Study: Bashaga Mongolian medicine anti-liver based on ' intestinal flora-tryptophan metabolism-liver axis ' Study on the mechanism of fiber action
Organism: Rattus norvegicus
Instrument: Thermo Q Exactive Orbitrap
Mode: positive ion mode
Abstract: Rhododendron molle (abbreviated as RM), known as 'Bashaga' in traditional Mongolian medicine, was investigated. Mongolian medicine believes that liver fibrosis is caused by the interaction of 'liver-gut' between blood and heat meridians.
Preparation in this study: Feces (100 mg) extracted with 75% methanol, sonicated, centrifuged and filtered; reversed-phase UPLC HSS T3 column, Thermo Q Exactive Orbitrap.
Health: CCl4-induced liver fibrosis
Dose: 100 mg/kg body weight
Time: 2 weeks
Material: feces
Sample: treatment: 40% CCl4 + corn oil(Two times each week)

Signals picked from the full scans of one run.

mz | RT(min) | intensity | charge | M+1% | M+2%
133.0991 | 1.72 | 4.7e5 | - | - | -
325.1130 | 1.72 | 4.6e5 | - | - | -
276.0164 | 1.72 | 4.6e5 | - | - | -
127.0392 | 1.72 | 4.2e5 | - | - | -
277.0003 | 1.72 | 4.2e5 | - | - | -
337.0215 | 1.72 | 3.1e5 | - | - | -
258.0059 | 1.72 | 2.0e5 | - | - | -
255.1338 | 1.75 | 1.5e6 | - | - | -
168.0656 | 1.75 | 9.5e5 | - | - | -
222.0973 | 1.75 | 7.1e5 | - | - | -
227.1137 | 1.75 | 7.0e5 | - | - | -
317.0910 | 1.75 | 5.1e5 | - | - | -
113.0002 | 1.75 | 5.0e5 | - | - | -
172.0717 | 1.75 | 4.4e5 | - | - | -
248.1128 | 1.75 | 4.2e5 | - | - | -
299.1347 | 1.75 | 3.8e5 | - | - | -
126.0552 | 1.75 | 3.6e5 | - | - | -
187.0714 | 1.75 | 3.1e5 | - | - | -
244.0929 | 1.75 | 3.0e5 | - | - | -
111.0444 | 1.75 | 2.9e5 | - | - | -
303.1661 | 1.75 | 2.7e5 | - | - | -
258.1447 | 1.75 | 2.6e5 | - | - | -
199.1077 | 1.75 | 2.5e5 | - | - | -
285.1557 | 1.75 | 2.2e5 | - | - | -
228.0978 | 1.75 | 2.1e5 | - | - | -
247.1288 | 1.75 | 1.9e5 | - | - | -
140.0706 | 1.79 | 2.3e6 | - | - | -
130.0864 | 1.79 | 2.3e6 | - | - | -
176.0918 | 1.79 | 2.1e6 | - | - | -
276.1189 | 1.79 | 1.7e6 | 1 | 15 | -
190.1073 | 1.79 | 1.6e6 | - | - | -
154.0498 | 1.79 | 1.6e6 | - | - | -
246.1084 | 1.79 | 1.6e6 | - | - | -
307.1497 | 1.79 | 1.4e6 | 1 | 14 | -
114.0665 | 1.79 | 1.3e6 | - | - | -
202.0822 | 1.79 | 1.3e6 | - | - | -
198.0873 | 1.79 | 1.2e6 | - | - | -
149.1304 | 1.79 | 1.2e6 | - | - | -
208.1543 | 1.79 | 9.9e5 | - | - | -
290.1346 | 1.79 | 9.9e5 | - | - | -
188.0918 | 1.79 | 8.5e5 | - | - | -
184.0605 | 1.79 | 8.4e5 | - | - | -
301.1505 | 1.79 | 7.5e5 | - | - | -
229.1295 | 1.79 | 7.5e5 | - | - | -
320.1449 | 1.79 | 7.3e5 | - | - | -
170.0811 | 1.79 | 7.2e5 | - | - | -
259.1400 | 1.79 | 6.9e5 | - | - | -
233.1130 | 1.79 | 6.8e5 | - | - | -
173.0921 | 1.79 | 6.5e5 | - | - | -
231.1703 | 1.79 | 6.3e5 | - | - | -
303.1184 | 1.79 | 6.2e5 | - | - | -
171.0764 | 1.79 | 6.0e5 | - | - | -
222.0542 | 1.79 | 5.5e5 | - | - | -
203.1025 | 1.79 | 5.5e5 | - | - | -
230.1134 | 1.79 | 5.4e5 | - | - | -
174.0762 | 1.79 | 5.4e5 | - | - | -
387.1760 | 1.79 | 5.3e5 | - | - | -
242.1022 | 1.79 | 5.3e5 | - | - | -
129.1024 | 1.79 | 5.1e5 | - | - | -
201.0870 | 1.79 | 5.0e5 | - | - | -
187.1077 | 1.79 | 5.0e5 | - | - | -
185.0921 | 1.79 | 4.9e5 | - | - | -
220.1180 | 1.79 | 4.8e5 | - | - | -
250.1286 | 1.79 | 4.7e5 | - | - | -
232.1178 | 1.79 | 4.5e5 | - | - | -
172.0968 | 1.79 | 4.5e5 | - | - | -
197.0557 | 1.79 | 4.3e5 | - | - | -
291.1184 | 1.79 | 4.3e5 | - | - | -
216.0978 | 1.79 | 4.2e5 | - | - | -
142.0862 | 1.79 | 4.2e5 | - | - | -
274.1032 | 1.79 | 4.2e5 | - | - | -
289.1392 | 1.79 | 4.1e5 | - | - | -
218.1136 | 1.79 | 4.1e5 | - | - | -
200.0917 | 1.79 | 4.0e5 | - | - | -
262.1285 | 1.79 | 4.0e5 | - | - | -
174.1126 | 1.79 | 3.9e5 | - | - | -
217.1183 | 1.79 | 3.9e5 | - | - | -
202.1074 | 1.79 | 3.8e5 | - | - | -
276.1441 | 1.79 | 3.6e5 | - | - | -
222.0873 | 1.79 | 3.6e5 | - | - | -
276.1554 | 1.79 | 3.6e5 | - | - | -
222.1337 | 1.79 | 3.5e5 | - | - | -
319.1500 | 1.79 | 3.4e5 | - | - | -
306.1547 | 1.79 | 3.2e5 | - | - | -
232.0928 | 1.79 | 3.2e5 | - | - | -
336.1552 | 1.79 | 3.2e5 | - | - | -
186.0874 | 1.79 | 3.2e5 | - | - | -
292.1391 | 1.79 | 3.1e5 | - | - | -
230.0958 | 1.79 | 3.0e5 | - | - | -
247.1651 | 1.79 | 3.0e5 | - | - | -
279.0161 | 1.79 | 3.0e5 | - | - | -
126.0916 | 1.79 | 3.0e5 | - | - | -
244.1655 | 1.79 | 2.9e5 | - | - | -
188.1029 | 1.79 | 2.9e5 | - | - | -
158.0925 | 1.79 | 2.8e5 | - | - | -
250.0932 | 1.79 | 2.8e5 | - | - | -
229.1183 | 1.79 | 2.8e5 | - | - | -
157.0972 | 1.79 | 2.8e5 | - | - | -
371.1812 | 1.79 | 2.7e5 | - | - | -
216.0867 | 1.79 | 2.7e5 | - | - | -
125.0711 | 1.79 | 2.7e5 | - | - | -
231.0976 | 1.79 | 2.6e5 | - | - | -
310.1496 | 1.79 | 2.6e5 | - | - | -
256.1289 | 1.79 | 2.6e5 | - | - | -
241.1182 | 1.79 | 2.5e5 | - | - | -
171.1128 | 1.79 | 2.5e5 | - | - | -
143.0816 | 1.79 | 2.5e5 | - | - | -
317.1452 | 1.79 | 2.4e5 | - | - | -
427.3568 | 1.79 | 2.3e5 | - | - | -
313.1396 | 1.79 | 2.2e5 | - | - | -
256.0925 | 1.79 | 2.1e5 | - | - | -
378.1752 | 1.79 | 2.0e5 | - | - | -
148.1274 | 1.82 | 1.6e6 | - | - | -
266.1597 | 1.82 | 1.3e6 | - | - | -
219.0975 | 1.82 | 1.2e6 | - | - | -
204.1231 | 1.82 | 8.1e5 | - | - | -
389.1914 | 1.82 | 7.8e5 | - | - | -
280.1390 | 1.82 | 6.5e5 | - | - | -
215.1027 | 1.82 | 4.2e5 | - | - | -
249.1080 | 1.82 | 4.2e5 | - | - | -
128.0707 | 1.82 | 4.1e5 | - | - | -
260.1241 | 1.82 | 3.7e5 | - | - | -
131.1181 | 1.82 | 3.2e5 | - | - | -
196.0718 | 1.82 | 3.1e5 | - | - | -
174.0872 | 1.82 | 3.0e5 | - | - | -
264.1441 | 1.82 | 3.0e5 | - | - | -
101.0602 | 1.82 | 2.9e5 | - | - | -
172.1080 | 1.82 | 2.8e5 | - | - | -
239.1388 | 1.82 | 2.7e5 | - | - | -
284.1238 | 1.82 | 2.6e5 | - | - | -
285.1441 | 1.82 | 2.4e5 | - | - | -
201.1597 | 1.82 | 2.3e5 | - | - | -
116.1073 | 1.82 | 2.2e5 | - | - | -
140.0818 | 1.82 | 2.2e5 | - | - | -
213.1233 | 1.82 | 2.2e5 | - | - | -
242.1134 | 1.82 | 2.1e5 | - | - | -
112.0760 | 1.82 | 2.0e5 | - | - | -
246.1334 | 1.82 | 1.9e5 | - | - | -
273.1080 | 1.82 | 1.8e5 | - | - | -
264.1078 | 1.82 | 1.7e5 | - | - | -
259.1288 | 1.82 | 1.7e5 | - | - | -
239.1138 | 1.82 | 1.7e5 | - | - | -
400.2075 | 1.82 | 1.7e5 | - | - | -
295.0110 | 1.86 | 1.1e6 | - | - | -
146.1539 | 1.86 | 3.9e5 | - | - | -
308.1270 | 1.86 | 3.1e5 | - | - | -
218.1388 | 1.86 | 2.8e5 | - | - | -
243.1338 | 1.86 | 2.5e5 | - | - | -
200.1282 | 1.86 | 2.3e5 | - | - | -
305.1450 | 1.86 | 1.9e5 | - | - | -
143.9970 | 1.86 | 1.7e5 | - | - | -
173.9848 | 1.90 | 2.0e6 | - | - | -
127.9795 | 1.90 | 1.3e6 | - | - | -
145.9899 | 1.90 | 6.5e5 | - | - | -
104.9638 | 1.90 | 5.3e5 | - | - | -
125.9863 | 1.90 | 3.8e5 | - | - | -
182.0291 | 1.90 | 1.7e5 | - | - | -
144.9975 | 1.93 | 2.1e5 | - | - | -
115.9642 | 2.00 | 3.8e5 | - | - | -
162.9925 | 2.00 | 2.0e5 | - | - | -
229.1434 | 2.00 | 1.6e5 | - | - | -
157.9739 | 2.03 | 2.3e6 | - | - | -
287.8887 | 2.03 | 1.8e6 | - | - | -
140.9618 | 2.03 | 1.6e6 | - | - | -
241.8837 | 2.03 | 1.6e6 | - | - | -
172.9771 | 2.03 | 1.5e6 | - | - | -
276.8966 | 2.03 | 1.5e6 | - | - | -
246.8622 | 2.03 | 1.5e6 | - | - | -
163.9650 | 2.03 | 1.4e6 | - | - | -
176.9593 | 2.03 | 9.5e5 | - | - | -
140.9959 | 2.03 | 9.2e5 | - | - | -
282.8833 | 2.03 | 8.9e5 | - | - | -
146.9614 | 2.03 | 8.4e5 | - | - | -
116.9722 | 2.03 | 7.1e5 | - | - | -
100.9321 | 2.03 | 7.1e5 | - | - | -
236.8779 | 2.03 | 6.3e5 | - | - | -
186.9810 | 2.03 | 6.2e5 | - | - | -
158.9722 | 2.03 | 6.1e5 | - | - | -
144.9823 | 2.03 | 5.9e5 | - | - | -
177.9797 | 2.03 | 4.8e5 | - | - | -
149.9610 | 2.03 | 4.5e5 | - | - | -
253.8805 | 2.03 | 3.8e5 | - | - | -
262.8775 | 2.03 | 3.6e5 | - | - | -
274.9012 | 2.03 | 2.9e5 | - | - | -
201.9762 | 2.03 | 2.9e5 | - | - | -
126.9557 | 2.03 | 2.8e5 | - | - | -
121.9665 | 2.03 | 2.7e5 | - | - | -
108.9586 | 2.03 | 2.7e5 | - | - | -
187.9641 | 2.03 | 2.6e5 | - | - | -
218.8677 | 2.03 | 2.6e5 | - | - | -
318.7919 | 2.03 | 2.5e5 | - | - | -
114.9717 | 2.03 | 2.4e5 | - | - | -
295.8706 | 2.03 | 2.3e5 | - | - | -
248.9008 | 2.03 | 2.3e5 | - | - | -
254.8885 | 2.03 | 2.3e5 | - | - | -
258.8859 | 2.03 | 2.2e5 | - | - | -
167.9667 | 2.03 | 2.1e5 | - | - | -
138.9955 | 2.03 | 2.1e5 | - | - | -
190.9876 | 2.03 | 1.8e5 | - | - | -
112.9562 | 2.03 | 1.8e5 | - | - | -
168.9825 | 2.03 | 1.8e5 | - | - | -
280.8880 | 2.03 | 1.8e5 | - | - | -
158.9489 | 2.07 | 5.9e5 | - | - | -
119.9512 | 2.07 | 3.7e5 | - | - | -
133.9269 | 2.07 | 3.4e5 | - | - | -
221.9623 | 2.07 | 2.2e5 | - | - | -
203.9590 | 2.07 | 2.0e5 | - | - | -
131.9509 | 2.07 | 2.0e5 | - | - | -
308.8998 | 2.07 | 1.9e5 | - | - | -
130.9819 | 2.14 | 1.7e5 | - | - | -
229.9746 | 2.17 | 3.9e5 | - | - | -
189.0870 | 2.17 | 2.7e5 | - | - | -
151.9375 | 2.17 | 2.5e5 | - | - | -
184.0717 | 2.21 | 2.3e6 | 1 | 6 | -
182.9619 | 2.21 | 9.7e5 | - | - | -
131.9299 | 2.21 | 9.6e5 | - | - | -
125.9644 | 2.21 | 7.6e5 | - | - | -
149.9404 | 2.21 | 7.5e5 | - | - | -
154.9670 | 2.21 | 7.1e5 | - | - | -
141.9540 | 2.21 | 5.5e5 | - | - | -
125.9613 | 2.21 | 4.5e5 | - | - | -
129.9791 | 2.21 | 2.9e5 | - | - | -
116.9520 | 2.21 | 2.8e5 | - | - | -
242.8917 | 2.21 | 2.7e5 | - | - | -
157.9900 | 2.21 | 2.7e5 | - | - | -
231.8991 | 2.21 | 2.4e5 | - | - | -
141.9664 | 2.21 | 2.4e5 | - | - | -
363.7898 | 2.21 | 2.4e5 | - | - | -
303.8836 | 2.21 | 2.3e5 | - | - | -
201.8648 | 2.21 | 2.2e5 | - | - | -
381.8002 | 2.21 | 2.2e5 | - | - | -
159.9754 | 2.21 | 2.2e5 | - | - | -
193.9300 | 2.21 | 2.1e5 | - | - | -
185.9485 | 2.21 | 2.1e5 | - | - | -
116.9664 | 2.21 | 2.0e5 | - | - | -
106.0503 | 2.21 | 2.0e5 | - | - | -
277.9045 | 2.21 | 1.9e5 | - | - | -
203.9716 | 2.21 | 1.9e5 | - | - | -
277.8600 | 2.21 | 1.8e5 | - | - | -
285.8933 | 2.21 | 1.7e5 | - | - | -
202.8735 | 2.21 | 1.6e5 | - | - | -
148.9771 | 2.24 | 2.3e6 | - | - | -
142.9591 | 2.24 | 2.2e6 | 1 | 17 | 6
118.9429 | 2.24 | 2.2e6 | 1 | 4 | -
184.9856 | 2.24 | 1.5e6 | - | - | -
114.9566 | 2.24 | 8.9e5 | - | - | -
160.9696 | 2.24 | 7.8e5 | - | - | -
305.8994 | 2.24 | 7.5e5 | - | - | -
100.9321 | 2.24 | 7.2e5 | - | - | -
136.9532 | 2.24 | 7.0e5 | - | - | -
141.9528 | 2.24 | 6.4e5 | - | - | -
117.9800 | 2.24 | 4.8e5 | - | - | -
178.9599 | 2.24 | 3.6e5 | - | - | -
161.9731 | 2.24 | 3.2e5 | - | - | -
281.8755 | 2.24 | 2.9e5 | - | - | -
160.9642 | 2.24 | 2.4e5 | - | - | -
167.4628 | 2.24 | 2.4e5 | - | - | -
140.9666 | 2.24 | 2.4e5 | - | - | -
275.8887 | 2.24 | 2.1e5 | - | - | -
165.9627 | 2.24 | 2.0e5 | - | - | -
265.8734 | 2.24 | 1.7e5 | - | - | -
199.0164 | 2.24 | 1.7e5 | - | - | -
180.9551 | 2.24 | 1.7e5 | - | - | -
172.0605 | 2.27 | 1.8e5 | - | - | -
247.9852 | 2.31 | 3.1e5 | - | - | -
140.0820 | 2.31 | 2.8e5 | - | - | -
219.0976 | 2.31 | 2.7e5 | - | - | -
218.0110 | 2.35 | 1.0e6 | - | - | -
208.1180 | 2.35 | 6.6e5 | - | - | -
172.1080 | 2.35 | 3.9e5 | - | - | -
130.0500 | 2.35 | 3.8e5 | - | - | -
188.1030 | 2.35 | 3.5e5 | - | - | -
251.0211 | 2.35 | 1.9e5 | - | - | -
216.0980 | 2.35 | 1.7e5 | - | - | -
289.0842 | 2.35 | 1.6e5 | - | - | -
224.1393 | 2.38 | 5.6e5 | - | - | -
118.0820 | 2.38 | 1.6e5 | - | - | -
184.0606 | 2.42 | 8.0e5 | - | - | -
162.0761 | 2.42 | 5.2e5 | - | - | -
148.0968 | 2.42 | 3.4e5 | - | - | -
153.9561 | 2.42 | 2.0e5 | - | - | -
128.9713 | 2.42 | 2.0e5 | - | - | -
164.0342 | 2.42 | 1.6e5 | - | - | -
145.9545 | 2.44 | 1.8e6 | - | - | -
259.8943 | 2.44 | 1.4e6 | - | - | -
107.9508 | 2.44 | 1.0e6 | - | - | -
169.9900 | 2.44 | 9.2e5 | - | - | -
162.9689 | 2.44 | 9.0e5 | - | - | -
135.9455 | 2.44 | 8.8e5 | - | - | -
115.9796 | 2.44 | 3.8e5 | - | - | -
163.9402 | 2.44 | 3.6e5 | - | - | -
118.9677 | 2.44 | 3.2e5 | - | - | -
129.0660 | 2.44 | 2.4e5 | - | - | -
179.9715 | 2.44 | 2.2e5 | - | - | -
147.9519 | 2.44 | 2.2e5 | - | - | -
306.0268 | 2.44 | 2.1e5 | - | - | -
156.9661 | 2.44 | 2.1e5 | - | - | -
262.9848 | 2.44 | 1.8e5 | - | - | -
123.0555 | 2.48 | 1.9e6 | - | - | -
220.1180 | 2.48 | 1.9e6 | - | - | -
189.1234 | 2.48 | 1.9e6 | - | - | -
217.1296 | 2.48 | 1.5e6 | - | - | -
130.0864 | 2.48 | 1.3e6 | 1 | 7 | -
154.0863 | 2.48 | 1.2e6 | - | - | -
144.1020 | 2.48 | 1.2e6 | - | - | -
162.1125 | 2.48 | 1.0e6 | - | - | -
266.1597 | 2.48 | 1.0e6 | - | - | -
218.1387 | 2.48 | 9.1e5 | - | - | -
231.1703 | 2.48 | 8.7e5 | - | - | -
258.1084 | 2.48 | 7.7e5 | - | - | -
206.1025 | 2.48 | 7.6e5 | - | - | -
219.1339 | 2.48 | 7.2e5 | - | - | -
186.1125 | 2.48 | 6.9e5 | - | - | -
288.1440 | 2.48 | 6.5e5 | - | - | -
217.1546 | 2.48 | 6.0e5 | - | - | -
173.0922 | 2.48 | 5.9e5 | - | - | -
241.9745 | 2.48 | 5.8e5 | - | - | -
280.1390 | 2.48 | 5.7e5 | - | - | -
230.1136 | 2.48 | 5.6e5 | - | - | -
137.0591 | 2.48 | 5.4e5 | - | - | -
262.1285 | 2.48 | 5.2e5 | - | - | -
276.1554 | 2.48 | 5.1e5 | - | - | -
248.1492 | 2.48 | 4.8e5 | - | - | -
146.0925 | 2.48 | 4.8e5 | - | - | -
210.0761 | 2.48 | 4.7e5 | - | - | -
112.0509 | 2.48 | 4.6e5 | - | - | -
204.0438 | 2.48 | 4.5e5 | - | - | -
159.1129 | 2.48 | 4.4e5 | - | - | -
236.1492 | 2.48 | 4.2e5 | - | - | -
320.1450 | 2.48 | 4.0e5 | - | - | -
389.1916 | 2.48 | 4.0e5 | - | - | -
199.1191 | 2.48 | 3.9e5 | - | - | -
246.1445 | 2.48 | 3.6e5 | - | - | -
314.0690 | 2.48 | 3.5e5 | - | - | -
182.0812 | 2.48 | 3.5e5 | - | - | -
260.1604 | 2.48 | 3.3e5 | - | - | -
142.0693 | 2.48 | 3.3e5 | - | - | -
301.1504 | 2.48 | 3.3e5 | - | - | -
322.1496 | 2.48 | 3.3e5 | - | - | -
305.1341 | 2.48 | 3.0e5 | - | - | -
180.0768 | 2.48 | 2.9e5 | - | - | -
232.1180 | 2.48 | 2.7e5 | - | - | -
128.0821 | 2.48 | 2.5e5 | - | - | -
190.0167 | 2.48 | 2.5e5 | - | - | -
203.1026 | 2.48 | 2.4e5 | - | - | -
333.1655 | 2.48 | 2.4e5 | - | - | -
239.1388 | 2.48 | 2.4e5 | - | - | -
115.0506 | 2.48 | 2.4e5 | - | - | -
224.1143 | 2.48 | 2.3e5 | - | - | -
130.0976 | 2.48 | 2.3e5 | - | - | -
275.1237 | 2.48 | 1.9e5 | - | - | -
231.0976 | 2.48 | 1.8e5 | - | - | -
192.1231 | 2.48 | 1.6e5 | - | - | -
225.9909 | 2.51 | 2.3e6 | - | - | -
264.1441 | 2.51 | 2.2e6 | 1 | 10 | -
202.9750 | 2.51 | 2.1e6 | - | - | -
230.9699 | 2.51 | 2.0e6 | - | - | -
207.9804 | 2.51 | 9.4e5 | - | - | -
146.1540 | 2.51 | 8.9e5 | - | - | -
204.1231 | 2.51 | 8.7e5 | - | - | -
174.1126 | 2.51 | 8.4e5 | - | - | -
211.1077 | 2.51 | 8.1e5 | - | - | -
245.1496 | 2.51 | 7.7e5 | - | - | -
222.0873 | 2.51 | 7.0e5 | - | - | -
234.1336 | 2.51 | 7.0e5 | - | - | -
154.0499 | 2.51 | 6.9e5 | - | - | -
307.1497 | 2.51 | 6.4e5 | - | - | -
315.1548 | 2.51 | 6.1e5 | - | - | -
158.1177 | 2.51 | 5.7e5 | - | - | -
128.0708 | 2.51 | 5.7e5 | - | - | -
241.1294 | 2.51 | 5.5e5 | - | - | -
263.1600 | 2.51 | 5.5e5 | - | - | -
157.0973 | 2.51 | 5.2e5 | - | - | -
306.1545 | 2.51 | 4.6e5 | - | - | -
353.2069 | 2.51 | 4.5e5 | - | - | -
229.9621 | 2.51 | 4.1e5 | - | - | -
209.0556 | 2.51 | 3.8e5 | - | - | -
150.0775 | 2.51 | 3.7e5 | - | - | -
176.0918 | 2.51 | 3.6e5 | - | - | -
312.8840 | 2.51 | 3.6e5 | - | - | -
293.1706 | 2.51 | 3.1e5 | - | - | -
245.0768 | 2.51 | 3.1e5 | - | - | -
215.1027 | 2.51 | 2.9e5 | - | - | -
250.1285 | 2.51 | 2.6e5 | - | - | -
304.1867 | 2.51 | 2.3e5 | - | - | -
129.0548 | 2.51 | 2.3e5 | - | - | -
261.1445 | 2.51 | 2.2e5 | - | - | -
330.8946 | 2.51 | 2.2e5 | - | - | -
276.1442 | 2.51 | 2.1e5 | - | - | -
196.0606 | 2.51 | 2.0e5 | - | - | -
247.1291 | 2.51 | 2.0e5 | - | - | -
216.2071 | 2.51 | 1.9e5 | - | - | -
164.0705 | 2.51 | 1.6e5 | - | - | -
154.0612 | 2.55 | 1.5e6 | - | - | -
253.9857 | 2.55 | 4.1e5 | - | - | -
336.1652 | 2.55 | 3.7e5 | - | - | -
291.1549 | 2.55 | 2.1e5 | - | - | -
202.9511 | 2.55 | 2.0e5 | - | - | -
125.0711 | 2.55 | 2.0e5 | - | - | -
249.0063 | 2.55 | 1.8e5 | - | - | -
